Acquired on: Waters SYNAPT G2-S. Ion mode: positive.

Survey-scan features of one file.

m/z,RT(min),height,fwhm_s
515.354,9.70,3.8e2,25
114.092,9.70,3.8e2,183
185.889,9.70,3.4e2,53
624.761,9.70,3.3e2,65
305.157,9.70,3.0e2,25
609.255,9.70,2.8e2,36
427.302,9.78,1.2e3,25
216.837,9.78,1.2e3,61
245.100,9.78,1.2e3,193
213.146,9.78,1.0e3,136
325.234,9.78,9.0e2,32
333.276,9.78,7.9e2,25
224.029,9.78,7.3e2,68
332.331,9.78,7.0e2,152
369.261,9.78,6.2e2,20
136.022,9.78,6.0e2,81
336.835,9.78,5.8e2,32
352.803,9.78,5.7e2,45
247.167,9.78,5.6e2,89
239.089,9.78,5.0e2,81
152.062,9.78,4.3e2,80
333.147,9.78,3.7e2,25
705.130,9.78,3.4e2,40
436.763,9.78,3.4e2,28
174.102,9.78,3.3e2,51
504.755,9.78,3.3e2,28
347.129,9.78,3.1e2,44
137.072,9.78,2.8e2,45
329.158,9.78,2.6e2,32
543.221,9.78,2.6e2,28
171.100,9.84,1.4e3,256
383.277,9.84,1.2e3,25
150.103,9.84,8.7e2,228
218.108,9.84,6.3e2,72
252.876,9.84,6.1e2,52
399.249,9.84,6.0e2,28
207.111,9.84,5.6e2,99
353.266,9.84,4.6e2,36
384.748,9.84,4.4e2,32
640.729,9.84,4.1e2,36
